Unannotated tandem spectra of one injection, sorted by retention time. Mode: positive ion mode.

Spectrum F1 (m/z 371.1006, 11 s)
91.093	11
91.117	24
91.129	15
190.069	12
190.086	12
190.125	11
190.156	17
190.203	11
190.245	10
262.815	16
314.170	9
314.329	10
343.266	14
355.069	100

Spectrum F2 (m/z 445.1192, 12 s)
143.027	9
190.041	9
190.062	9
190.079	10
190.116	17
190.140	11
190.193	14
190.213	9
190.234	12
199.862	9
262.816	14
307.667	8
343.268	10
429.088	100

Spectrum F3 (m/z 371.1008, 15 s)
91.090	10
91.110	17
91.117	12
91.122	12
190.084	12
190.126	12
190.184	12
190.199	11
190.233	11
190.239	11
191.768	17
262.811	13
343.260	15
355.069	100

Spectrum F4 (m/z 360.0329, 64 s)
91.085	8
91.112	18
91.118	16
143.038	14
186.016	100
190.079	12
190.095	10
190.116	8
190.152	12
190.238	10
191.773	13
199.862	9
262.809	12
343.261	12

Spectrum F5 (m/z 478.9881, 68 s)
156.978	9
190.080	10
190.114	12
190.163	9
190.187	10
190.227	12
191.768	13
262.802	11
341.665	9
343.063	60
343.251	12
359.038	24
381.019	100
467.203	26

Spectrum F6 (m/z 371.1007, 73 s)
91.112	22
91.126	23
143.027	10
190.054	11
190.075	17
190.114	14
190.157	18
190.215	10
199.860	11
262.811	13
307.668	12
314.320	11
343.264	17
355.069	100

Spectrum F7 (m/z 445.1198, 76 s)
143.025	12
156.970	9
190.064	12
190.082	14
190.123	11
190.155	13
190.168	13
190.217	11
199.858	9
262.828	13
341.011	14
341.684	9
343.282	14
429.088	100

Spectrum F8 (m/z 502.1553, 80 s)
143.030	4
145.049	7
182.080	8
190.126	7
190.145	6
190.167	5
190.194	4
190.225	5
190.240	4
262.803	5
321.081	100
343.252	6
467.203	12
474.929	3

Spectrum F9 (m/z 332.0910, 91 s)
91.092	3
91.108	7
91.116	5
91.128	4
143.029	3
190.072	4
190.108	3
190.148	4
190.213	3
190.237	3
262.805	3
296.069	3
307.672	3
314.080	100

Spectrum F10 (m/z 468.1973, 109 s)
143.026	12
156.973	10
190.027	10
190.065	10
190.108	11
190.168	10
190.215	11
199.858	10
262.809	10
307.666	10
330.144	100
372.154	15
432.176	45
450.187	14

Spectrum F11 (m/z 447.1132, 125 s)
143.032	11
189.976	10
190.022	11
190.049	15
190.105	10
190.121	12
190.146	12
190.167	10
243.081	9
253.070	22
262.808	12
271.081	100
343.262	12
431.085	31

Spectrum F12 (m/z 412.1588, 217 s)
143.028	7
190.063	7
190.077	6
190.138	7
190.153	6
190.197	6
219.105	18
236.092	10
236.131	34
262.811	6
282.094	100
307.668	7
343.261	8
394.147	7

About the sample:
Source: Homo sapiens
Acquired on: LTQ Orbitrap
Treatment: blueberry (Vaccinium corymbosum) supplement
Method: positive ionization, DDA, LTQ Orbitrap
Time: 240 min
Material: urine
Data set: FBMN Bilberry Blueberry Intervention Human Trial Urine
